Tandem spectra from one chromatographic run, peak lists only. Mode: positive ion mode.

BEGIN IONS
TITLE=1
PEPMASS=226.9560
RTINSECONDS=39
67.058 7
70.064 14
84.050 4
84.083 3
85.043 3
86.099 15
90.979 100
91.069 11
125.074 10
141.107 3
151.093 11
154.074 3
178.143 4
187.854 3
END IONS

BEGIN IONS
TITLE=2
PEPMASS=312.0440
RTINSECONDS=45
83.977 6
92.061 15
98.081 5
103.059 4
119.020 7
136.065 33
136.078 19
141.985 5
146.106 6
176.066 100
177.070 20
207.102 4
209.036 5
247.113 5
END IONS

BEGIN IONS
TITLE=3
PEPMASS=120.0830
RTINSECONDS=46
65.041 4
77.041 100
78.037 7
78.048 3
80.053 11
91.056 53
92.059 5
102.051 4
103.056 48
104.049 5
104.062 5
117.059 2
118.066 4
120.083 4
END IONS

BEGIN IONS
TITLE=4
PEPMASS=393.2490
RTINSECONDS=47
98.065 1
110.069 3
123.067 1
130.059 1
143.120 1
176.064 1
191.075 2
221.103 1
236.184 1
266.183 3
293.173 1
348.167 1
376.218 1
393.250 100
END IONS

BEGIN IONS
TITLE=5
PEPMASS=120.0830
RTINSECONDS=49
77.041 100
78.038 22
80.051 26
91.056 31
93.073 4
102.049 9
103.057 39
104.060 3
118.064 4
120.081 2
END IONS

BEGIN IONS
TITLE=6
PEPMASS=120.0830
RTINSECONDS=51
65.042 4
77.041 100
78.040 16
80.053 20
91.057 35
92.056 3
102.046 6
103.057 39
118.066 4
120.082 4
END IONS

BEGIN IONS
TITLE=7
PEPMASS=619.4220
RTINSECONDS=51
249.155 1
492.359 7
493.346 2
619.419 100
END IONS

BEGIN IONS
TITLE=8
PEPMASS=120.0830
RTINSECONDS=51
77.041 100
78.037 18
80.052 36
91.057 40
92.061 3
93.065 6
102.048 7
103.056 56
104.060 3
117.058 2
118.069 6
120.086 3
END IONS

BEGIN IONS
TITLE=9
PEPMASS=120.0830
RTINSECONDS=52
65.041 2
77.041 100
78.037 19
80.052 32
91.057 40
92.059 2
93.073 3
102.050 6
103.057 45
104.062 4
118.068 4
END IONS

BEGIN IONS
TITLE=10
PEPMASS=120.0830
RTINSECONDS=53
77.041 100
78.038 30
80.051 37
91.056 38
92.059 2
93.073 2
102.050 6
103.056 45
103.078 3
104.059 4
117.059 2
118.068 8
120.083 6
END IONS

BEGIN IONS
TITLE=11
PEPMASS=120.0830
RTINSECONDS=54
77.041 100
78.038 34
80.051 63
91.057 43
92.060 3
93.061 2
96.045 2
102.047 10
103.057 59
104.063 3
106.026 3
118.068 4
120.084 6
END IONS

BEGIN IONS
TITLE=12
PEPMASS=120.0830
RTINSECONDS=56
65.041 3
77.041 100
78.037 50
79.043 7
80.052 94
91.057 39
92.060 5
93.073 4
102.047 3
103.056 48
104.051 3
117.062 3
118.068 6
120.084 4
END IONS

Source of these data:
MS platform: Xevo G2 Q-Tof
Study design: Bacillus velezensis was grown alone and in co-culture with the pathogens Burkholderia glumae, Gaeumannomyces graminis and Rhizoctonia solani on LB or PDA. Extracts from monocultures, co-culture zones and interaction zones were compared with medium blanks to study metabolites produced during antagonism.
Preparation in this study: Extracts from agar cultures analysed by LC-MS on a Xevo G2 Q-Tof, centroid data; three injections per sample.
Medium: LB
Run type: medium control
Dataset: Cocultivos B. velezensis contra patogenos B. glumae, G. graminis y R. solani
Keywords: coculture
